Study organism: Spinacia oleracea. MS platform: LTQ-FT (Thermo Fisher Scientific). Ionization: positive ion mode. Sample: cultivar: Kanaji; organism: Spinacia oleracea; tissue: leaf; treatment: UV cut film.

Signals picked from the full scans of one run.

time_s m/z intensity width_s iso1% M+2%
1425 291.098 1.0e5 9 16 -
1425 1091.530 2.6e4 7 47 -
1427 1251.568 1.8e5 8 63 24
1427 695.365 5.1e4 10 42 7
1429 841.424 2.8e4 10 38 -
1431 1119.527 7.8e4 8 58 18
1433 817.220 1.3e5 8 46 13
1439 540.613 3.6e4 70 74 -
1441 855.402 2.6e4 10 44 -
1445 847.230 6.1e5 8 34 9
1445 609.219 4.1e4 8 23 -
1445 873.413 3.4e4 8 44 -
1445 423.614 2.9e4 8 29 -
1449 817.220 4.9e4 8 39 -
1454 693.278 7.7e4 10 40 -
1456 677.283 4.1e4 8 34 -
1458 592.204 5.3e4 10 26 -
1462 235.181 9.4e4 14 21 -
1470 694.163 4.0e4 10 34 -
1470 979.450 3.2e4 20 107 -
1472 853.387 3.2e4 8 - -
1478 1001.461 5.5e4 8 57 -
1484 540.613 3.9e4 32 11 -
1489 913.481 3.1e4 7 54 -
1491 235.181 1.0e5 12 - -
1496 523.108 1.8e6 8 22 2
1496 1045.213 2.7e5 7 49 17
1496 261.554 6.5e4 8 - -
1496 174.372 3.2e4 5 22 -
1504 679.299 1.2e5 8 30 -
1510 235.181 1.1e5 10 - -
1521 451.164 2.9e4 9 - -
1524 679.298 9.3e5 8 33 7
1524 339.649 3.0e4 8 27 -
1524 755.335 3.0e4 8 - -
1536 507.114 5.8e4 9 24 -
1547 1073.243 4.9e5 8 48 17
1547 235.181 1.2e5 12 - -
1547 537.112 9.3e4 8 27 -
1547 1145.403 4.5e4 12 66 29
1547 268.565 3.2e4 8 19 -
1547 1078.475 2.6e4 8 95 -
1548 537.124 2.9e6 8 22 2
1548 268.562 1.0e5 8 - -
1548 179.044 6.6e4 7 17 -
1555 572.265 4.4e4 8 27 -
1557 677.283 1.6e5 8 41 6
1562 811.922 2.8e4 19 - -
1573 235.181 1.2e5 29 - -
1575 540.948 3.5e4 46 - -
1583 1397.626 1.2e5 8 72 32
1585 377.217 2.8e4 8 - -
1590 1265.584 8.2e4 8 60 25
1602 1123.682 2.6e4 59 - -
1612 1265.583 4.6e5 8 69 23
1612 1266.086 6.9e4 8 - -
1612 1282.611 6.4e4 10 53 23
1612 679.370 3.9e4 8 40 -
1612 653.136 3.1e4 10 31 -
1612 1103.530 3.0e4 8 55 -
1612 1119.526 2.7e4 8 78 -
1620 1133.542 1.2e5 10 62 26
1620 1150.567 3.2e4 10 51 17
1630 235.181 1.2e5 61 17 -
1632 1367.616 1.3e5 8 71 30
1632 1089.515 3.1e4 8 50 -
1632 1384.642 3.0e4 8 44 25
1639 932.353 5.3e4 15 9 -
1641 1235.574 1.3e5 8 64 24
1641 1103.531 4.2e4 8 55 -
1641 932.783 4.0e4 15 - -
1641 679.370 3.7e4 8 43 -
1641 932.926 3.6e4 15 - -
1641 1252.599 3.3e4 8 35 24
1641 933.071 3.0e4 13 - -
1641 825.429 2.6e4 10 54 -
1643 932.639 6.3e4 15 - -
1643 932.497 6.3e4 16 6 -
1645 260.546 2.8e4 5 38 -
1649 521.093 2.1e6 10 20 2
1649 1041.182 3.6e5 9 50 18
1649 235.181 1.3e5 17 - -
1649 260.546 7.4e4 7 - -
1649 173.700 3.6e4 9 23 -
1662 1103.531 3.9e4 13 65 -
1668 1235.573 3.3e5 8 63 24
1668 1252.600 3.7e4 12 62 22
1668 679.370 3.0e4 13 38 -
1672 235.181 9.9e4 8 - -
1681 1103.530 1.2e5 8 54 23
1681 679.370 5.2e4 8 39 -
1681 1120.558 4.0e4 10 52 23
1681 825.429 2.7e4 8 52 -
1696 235.181 9.3e4 7 - -
1698 505.098 2.4e5 8 22 3
1701 1039.203 3.4e4 8 46 -
1703 267.554 5.5e4 5 23 -
1706 535.108 2.1e6 10 22 2
1706 1069.211 4.6e5 9 50 16
1706 178.372 4.4e4 10 17 -
1706 1143.387 3.4e4 14 65 24
1723 235.181 1.0e5 9 - -
1734 600.296 9.5e4 9 31 -
1734 969.752 6.5e4 15 - -
1734 969.151 6.1e4 19 33 -
1734 807.626 6.0e4 19 - -
1736 807.960 2.1e5 19 82 -
1736 235.181 1.3e5 28 16 -
1736 1409.627 1.1e5 7 69 31
1736 969.352 9.7e4 17 14 -
1736 969.552 7.8e4 19 7 -
1736 969.953 4.5e4 13 - -
1738 807.793 1.7e5 15 145 -
1738 968.951 2.6e4 17 - -
1742 1307.595 7.9e4 9 74 27
1744 1013.372 4.2e4 19 - -
1746 844.310 1.2e5 21 87 -
1746 843.976 3.0e4 19 - -
1746 1012.772 2.8e4 21 72 -
1747 844.143 6.6e4 17 170 -
1747 1012.972 4.8e4 17 12 -
1747 1013.573 3.0e4 15 - -
1749 1013.172 4.6e4 17 12 -
1765 607.131 3.1e4 10 29 -
1789 235.181 1.2e5 27 15 -
1799 1044.967 3.6e4 17 - -
1799 1045.168 3.4e4 15 14 -
1803 699.157 7.3e4 9 38 8
1816 235.181 1.0e5 12 18 -
1822 810.918 2.1e5 816 - -
1843 235.181 1.1e5 33 16 -
1864 713.173 1.1e5 9 39 10
1873 992.957 1.4e5 18 11 -
1873 235.181 1.3e5 45 - -
1873 993.358 1.0e5 18 - -
1873 992.556 3.6e4 20 - -
1877 993.158 1.3e5 18 6 -
1877 992.758 9.0e4 18 41 -
1877 993.559 5.5e4 20 - -
1920 235.181 1.2e5 36 17 -
1933 235.181 1.0e5 8 20 -
1935 522.356 4.3e4 69 32 -
1941 235.181 1.0e5 10 20 -
1947 1004.075 6.4e4 35 106 -
1948 235.181 1.3e5 35 16 -
1948 1004.326 6.9e4 31 64 -
1948 1003.824 3.5e4 31 - -
1959 697.141 1.4e5 10 36 7
1964 235.181 1.0e5 8 - -
1976 810.416 2.6e5 999 37 -
1979 649.344 1.1e5 9 32 5
1979 631.334 2.6e4 9 - -
1981 666.371 4.0e4 9 34 -
2018 649.344 8.5e4 10 30 6
2018 666.371 3.4e4 10 28 -
2023 711.157 1.1e5 11 42 10
2036 235.181 1.1e5 41 16 -
2036 811.920 3.3e4 664 - -
2044 361.092 3.7e4 11 24 -
2046 681.146 7.9e4 9 40 10
2053 913.481 3.9e4 10 53 -
2055 235.181 9.6e4 12 21 -
2080 839.430 2.8e4 9 43 -
2093 235.181 1.1e5 7 19 -
2098 485.288 3.7e4 55 28 -
2114 825.392 3.7e4 65 - -
2117 235.181 1.3e5 49 - -
2148 235.181 1.0e5 8 16 -
2159 1092.069 9.1e4 15 93 -
2161 1092.321 1.1e5 15 22 -
2163 1092.822 5.9e4 15 16 -
2163 1455.424 3.1e4 12 237 -
2163 1091.818 3.1e4 15 - -
2176 677.375 1.6e6 10 31 6
2176 694.402 3.0e5 12 34 9
2176 659.366 2.1e5 12 35 7
2176 1353.748 9.2e4 8 69 32
2176 515.323 8.1e4 10 27 -
2176 497.312 7.3e4 12 26 -
2176 338.687 5.1e4 8 21 -
2176 1370.775 5.0e4 10 78 36
2176 353.269 3.8e4 12 16 -
2176 1285.654 3.3e4 12 84 37
2176 1335.739 2.8e4 8 62 -
2176 699.358 2.6e4 12 34 -
2182 235.181 1.3e5 25 15 -
2184 1232.362 8.7e4 13 230 -
2190 762.213 3.1e4 12 44 89
2192 235.181 1.0e5 10 - -
2198 809.397 8.9e4 28 - -
2198 540.613 6.6e4 480 9 -
2200 621.272 4.4e4 289 - -
2200 826.424 3.2e4 19 36 9
2209 469.280 5.7e4 9 26 -
2209 487.291 5.6e4 10 25 -
2209 504.318 3.3e4 9 38 -
2211 691.023 3.2e4 12 - -
2211 614.245 3.1e4 12 - -
2211 552.822 2.8e4 14 - -
2213 253.086 1.7e6 7 13 1
2213 505.166 1.8e5 9 33 5
2213 126.543 4.7e4 10 - -
2214 253.086 1.6e6 10 14 1
2214 929.456 6.5e4 11 54 -
2214 691.034 3.8e4 12 - -
2214 614.255 3.4e4 12 - -
2214 552.831 3.0e4 14 - -
2214 789.750 3.0e4 12 - -
2216 677.375 1.8e6 13 32 7
2216 1353.747 2.6e5 9 81 30
2216 515.322 2.3e5 11 25 3
2216 659.366 9.4e4 13 36 12
2216 353.269 5.7e4 11 22 -
2216 736.413 3.5e4 11 30 -
2216 225.796 3.3e4 13 28 -
2218 694.402 4.0e5 13 34 9
2218 1370.774 7.0e4 9 82 28
2218 338.687 6.0e4 11 21 -
2218 1285.653 4.0e4 13 78 29
2218 699.358 3.3e4 16 - -
2222 235.181 1.3e5 40 16 -
2227 823.377 6.5e4 49 - -
2233 824.380 2.9e4 73 24 17
2239 599.411 3.2e4 13 46 -
2240 476.278 1.0e5 9 23 -
2242 504.317 3.4e4 11 23 -
2244 487.291 6.5e4 9 34 -
2250 364.321 3.0e4 8 20 -
2279 476.278 6.2e5 10 20 2
2279 951.550 3.4e4 8 50 -
2284 541.282 2.6e4 31 - -
2303 679.391 4.8e4 11 38 -
2305 541.282 3.2e4 43 - -
2309 540.613 7.3e4 254 - -
2333 540.948 5.5e4 254 - -
2339 518.325 1.5e5 11 29 3
2348 679.391 7.5e4 11 39 -
2348 696.418 3.6e4 11 36 -
2383 518.325 5.5e5 13 23 3
2383 1102.824 3.5e4 13 19 -
2386 478.293 2.6e5 11 20 2
2389 235.181 1.2e5 11 18 -
2390 599.411 8.6e4 12 45 10
2398 655.391 2.1e5 11 31 6
2398 672.418 7.5e4 11 38 6
2400 637.381 3.5e4 11 35 -
2427 955.582 6.4e4 10 58 20
2427 478.284 3.3e4 12 26 -
2429 478.293 9.5e5 12 19 2
2429 239.146 3.2e4 7 - -
2439 532.349 1.1e5 11 26 5
2439 353.269 2.9e4 7 16 -
2441 497.312 1.4e5 11 28 5
2441 515.322 1.3e5 11 28 -
2441 1123.599 2.7e4 11 67 31
2454 655.391 1.8e5 12 30 6
2454 672.418 7.3e4 12 35 7
2472 257.661 2.7e4 6 29 -
2474 1068.077 2.7e4 20 32 -
2476 515.322 1.8e6 13 24 2
2476 1029.638 8.0e5 8 54 17
2476 532.349 3.1e5 17 29 4
2476 353.269 2.3e5 13 20 -
2476 1046.667 2.0e5 13 58 23
2476 497.312 1.5e5 13 27 -
2476 235.181 1.3e5 13 16 -
2476 1011.630 8.8e4 13 50 15
2476 677.376 7.5e4 10 32 -
2476 1123.600 7.2e4 17 72 26
2476 257.661 5.4e4 8 - -
2476 574.360 5.3e4 13 30 -
2476 514.817 3.5e4 8 - -
2476 585.376 3.4e4 13 20 -
2476 864.434 3.2e4 19 43 12
2476 1051.623 2.8e4 15 63 21
2488 811.920 2.8e4 207 - -
2497 583.415 4.1e5 13 42 8
2497 235.181 9.3e4 9 - -
2505 454.294 7.9e4 11 21 -
2513 681.407 1.2e5 12 32 8
2513 698.434 6.8e4 12 38 7
2516 540.613 7.1e4 197 94 -
2526 520.341 1.9e5 15 32 3
2537 714.553 2.3e5 100 42 -
2547 483.273 3.2e4 28 25 -
2560 235.181 9.4e4 9 - -
2560 227.146 4.4e4 9 - -
2562 454.293 1.4e6 13 18 1
2562 907.581 1.5e5 11 39 12
2562 227.146 4.9e4 7 - -
2562 1167.841 2.7e4 16 71 31
2562 151.433 2.6e4 11 15 -
2565 227.148 3.7e4 11 15 -
2573 235.181 1.0e5 9 - -
2585 520.340 5.4e5 17 23 3
2587 1128.618 2.8e4 14 58 20
2631 480.309 1.9e5 20 23 3
2636 235.181 1.1e5 14 18 -
2640 736.493 3.3e4 76 - -
2698 235.181 1.3e5 69 - -
2698 1118.728 7.8e4 97 64 -
2700 614.487 2.6e5 63 - -
2700 954.618 1.6e5 93 - -
2702 937.591 2.1e5 69 58 17
2702 654.511 3.0e4 69 - -
2704 775.537 3.9e5 65 46 11
2706 1101.700 1.0e5 1319 - -
2706 955.622 9.0e4 91 - -
2706 621.272 3.2e4 42 - -
2708 1132.744 3.2e4 97 - -
2715 613.484 6.9e5 63 - -
2717 615.491 5.0e4 65 - -
2719 956.625 3.2e4 89 - -
2721 235.181 1.1e5 17 - -
2766 601.427 1.6e5 35 45 10
2766 738.509 4.3e4 79 - -
2777 235.181 9.6e4 10 - -
2814 235.181 1.2e5 12 - -
2821 235.181 1.3e5 27 15 -
2841 235.181 1.1e5 8 - -
2854 1356.788 5.3e4 58 - -
2856 764.533 2.7e5 72 47 -
2857 601.427 7.5e4 31 44 8
2859 586.456 2.5e5 46 17 3
2859 778.549 5.0e4 43 41 16
2859 585.438 2.8e4 46 39 -
2861 747.506 4.4e5 46 45 -
2861 626.480 4.4e4 44 44 -
2863 1355.785 6.1e4 58 - -
2863 831.576 4.0e4 46 - -
2865 585.452 7.0e5 46 - -
2865 1494.010 1.0e5 41 103 53
2865 567.443 3.0e4 35 36 -
2868 1102.703 6.5e4 1726 - -
2870 766.540 3.3e4 72 - -
2872 235.181 1.1e5 7 19 -
2893 769.489 3.2e4 79 46 -
2908 235.181 1.1e5 7 - -
2915 496.341 1.0e5 53 - -
2946 856.527 2.7e4 90 52 -
2977 615.406 3.0e4 27 48 -
3004 794.580 4.6e4 41 43 14
3020 308.001 2.9e4 26 - -
3024 235.181 1.6e5 119 14 -
3024 380.033 6.4e4 1863 14 10
3025 609.282 3.5e5 61 32 6
3025 376.038 2.2e5 1935 16 100
3025 1140.660 5.1e4 308 40 -
3025 308.001 3.3e4 12 16 95
3027 235.181 1.5e5 10 15 -
3050 1215.567 3.4e4 43 69 -
3053 235.181 1.1e5 9 - -
3053 607.310 2.8e4 25 28 -
3057 607.292 3.1e6 28 35 6
3057 1213.582 1.9e5 21 80 32
3057 303.646 1.2e5 25 23 -
3057 202.434 6.2e4 25 - -
3057 841.468 3.6e4 26 64 23
3057 303.650 3.5e4 28 35 -
3057 619.438 3.2e4 9 52 -
3065 235.181 1.2e5 26 - -
3089 308.001 3.5e4 74 - -
3110 811.420 6.4e4 316 11 -
3112 810.918 1.4e5 320 - -
3112 1139.657 7.3e4 259 - -
3114 309.998 3.4e4 54 - -
3115 235.181 1.6e5 13 16 -
3125 309.998 2.8e4 43 - -
3132 897.631 4.7e4 60 69 20
3149 607.257 5.8e4 11 37 17
3158 792.565 5.7e4 18 53 14
3163 235.181 1.7e5 60 - -
3163 1125.689 8.8e4 257 - -
3165 607.293 2.4e5 18 38 7
3183 766.549 6.1e4 22 47 13
3191 617.421 1.7e5 16 41 9
3191 615.406 3.4e4 16 36 22
3193 599.411 4.6e5 16 39 8
3207 601.427 6.0e4 15 47 9
3213 583.416 2.9e4 23 45 12
3230 797.520 2.6e4 38 47 -
3234 793.568 6.3e4 36 - -
3242 613.484 1.6e5 24 39 -
3244 806.581 3.1e4 34 - -
3244 862.607 2.7e4 28 59 16
3246 775.538 5.3e4 28 49 12
3248 859.607 4.0e4 24 53 13
3252 1383.816 3.8e4 36 93 -
3254 792.565 1.4e5 36 - -
3254 235.181 1.3e5 8 - -
3273 1132.743 4.5e4 59 67 25
3273 747.506 2.6e4 23 40 14
3275 585.453 4.9e4 27 35 -
3277 926.587 9.1e4 33 53 -
3285 235.181 1.4e5 27 - -
3293 282.280 2.7e4 14 16 -
3295 1140.660 5.0e4 47 41 -
3297 1123.681 3.5e5 327 65 -
3297 235.181 1.9e5 18 - -
3302 540.614 4.9e5 6 72 -
